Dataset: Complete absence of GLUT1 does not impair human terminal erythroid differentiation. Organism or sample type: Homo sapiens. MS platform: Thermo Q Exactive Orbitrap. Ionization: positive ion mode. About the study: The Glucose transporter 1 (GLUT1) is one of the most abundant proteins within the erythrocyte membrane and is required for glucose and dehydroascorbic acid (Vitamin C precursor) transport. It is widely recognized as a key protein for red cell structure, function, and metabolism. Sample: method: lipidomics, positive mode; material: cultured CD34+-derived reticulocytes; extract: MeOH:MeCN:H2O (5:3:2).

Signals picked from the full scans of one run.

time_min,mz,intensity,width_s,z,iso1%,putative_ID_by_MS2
1.76,552.3294,1.3e6,5,1,27,C26H51NO9P+
1.76,622.4076,3.1e5,8,1,32,
1.76,439.3415,2.5e5,5,-,-,C26H47O5+
1.76,342.3365,2.2e5,4,-,-,
1.79,256.2997,2.6e5,4,-,-,
1.79,544.3372,2.1e5,5,1,33,C26H52NO7P [M+Na]+
1.81,360.3623,1.7e6,5,1,27,C25H46N [M]+
1.81,480.3085,1.3e6,7,1,25,C23H47NO7P+
1.81,480.3447,6.7e5,7,-,-,
1.81,652.3819,5.0e5,5,-,-,
1.81,578.3451,4.9e5,5,1,30,C28H53NO9P+
1.81,580.3611,4.4e5,9,1,31,
1.81,636.4230,4.3e5,5,1,36,C32H63NO9P+
1.81,747.4786,2.1e5,7,1,50,
1.83,482.3606,1.4e6,4,-,-,C24H53NO6P+
1.83,463.1305,3.5e5,4,-,-,
1.83,297.0824,2.9e5,5,-,-,
1.83,223.0636,2.7e5,5,-,-,
1.83,336.3260,2.6e5,5,-,-,
1.83,634.4078,2.2e5,5,1,38,
1.85,510.3556,2.4e6,7,1,28,
1.85,650.4388,1.7e6,5,1,38,
1.85,583.3772,2.1e5,5,2,66,
1.87,690.4574,3.6e5,5,1,39,
1.87,680.4491,2.2e5,7,-,-,
1.87,410.3740,2.1e5,5,-,-,
1.90,508.3763,1.3e6,4,1,28,
1.90,608.3921,2.9e5,5,1,34,
1.90,606.4126,2.4e5,5,-,-,
1.92,309.3262,2.3e6,4,1,22,
1.92,327.3004,6.0e5,4,-,-,C19H39N2O2+
1.92,371.1011,3.4e5,10,-,-,
1.92,564.3659,2.6e5,6,1,33,
1.94,428.3732,1.8e6,4,-,-,
1.94,464.3134,8.9e5,4,-,-,
1.94,270.3153,7.1e5,6,1,18,
1.94,695.4678,2.1e5,4,-,-,
1.96,286.3102,4.4e5,5,-,-,
1.98,566.3811,2.6e5,6,-,-,
1.98,496.4203,2.3e5,6,1,29,
2.00,524.3705,1.1e8,5,1,30,
2.00,546.3523,3.9e6,5,1,29,
2.00,582.4234,3.1e6,5,-,-,
2.00,562.3265,1.7e6,5,1,26,
2.00,622.4069,6.3e5,5,-,-,C31H61NO9P+
2.00,532.3395,3.9e5,6,1,35,LPE 22:3; C27H50NO7P [M+H]+
2.00,259.1689,3.4e5,6,-,-,
2.00,596.3971,2.8e5,4,-,-,
2.00,359.3415,2.6e5,5,-,-,
2.00,184.0730,2.5e5,8,-,-,
2.00,850.5789,2.3e5,9,1,47,
2.00,452.3945,2.3e5,8,1,33,
2.03,808.5682,4.8e6,5,1,47,
2.03,580.3603,1.8e6,4,1,28,C28H55NO9P+
2.03,830.5512,3.2e5,6,1,46,
2.03,566.3447,2.5e5,4,1,40,
2.05,674.4617,2.1e7,5,1,44,
2.05,715.4881,9.4e6,5,1,45,
2.05,482.3238,4.1e6,5,1,26,
2.05,256.2632,1.5e6,9,1,17,
2.05,267.1224,9.9e5,5,-,-,
2.05,680.4204,5.7e5,8,-,-,
2.05,664.4542,5.4e5,6,1,37,
2.05,354.3363,5.1e5,6,1,27,C22H44NO2+
2.05,550.3866,2.7e5,5,1,36,
2.05,219.1739,2.2e5,5,-,-,
2.07,412.3894,1.2e6,6,1,25,
2.07,336.3258,3.7e5,6,1,25,C22H42NO+
2.07,806.5525,3.2e5,6,1,47,
2.09,678.4703,8.3e5,9,1,43,C35H69NO9P+
2.09,371.1013,6.9e5,4,-,-,
2.09,554.1761,6.4e5,4,-,-,
2.09,469.4117,2.0e5,4,-,-,
2.11,510.3922,1.4e6,4,-,-,LPC O-18:0; C26H56NO6P [M+H]+
2.11,788.5428,6.0e5,9,1,48,
2.11,508.3765,4.2e5,5,-,-,
2.11,822.5849,2.5e5,7,1,49,
2.13,538.3869,5.7e5,8,1,30,LPC 19:0; C27H56NO7P [M+H]+
2.13,564.3664,3.5e5,5,-,-,
2.16,466.3294,2.1e6,4,-,-,C23H48NO6P [M+H]+
2.18,692.4857,3.2e5,5,-,-,
2.18,592.3973,2.6e5,7,-,-,
2.20,878.6107,4.8e5,8,1,51,
2.20,832.5686,2.5e5,12,1,50,
2.22,772.5153,2.0e5,5,-,-,
2.24,836.6001,4.2e6,5,1,50,
2.24,578.3815,9.5e5,4,-,-,
2.24,594.4128,8.7e5,7,1,32,
2.24,858.5840,4.5e5,21,1,48,
2.24,760.5479,3.2e5,7,1,35,
2.24,363.2528,2.3e5,8,1,23,
2.24,876.5949,2.3e5,13,1,48,
2.26,444.3795,1.3e6,4,1,26,
2.26,834.5843,4.9e5,22,1,50,
2.26,228.1958,3.8e5,4,-,-,
2.26,552.4023,3.3e5,4,-,-,LPC 20:0; C28H58NO7P [M+H]+
2.26,646.4439,2.4e5,4,-,-,PC 26:2; C34H64NO8P [M+H]+
2.29,790.5581,3.8e6,7,1,46,C42H80NO10P [M+H]+
2.29,608.4282,2.8e5,5,-,-,
2.29,812.5414,2.1e5,10,1,45,C42H80NNaO10P+
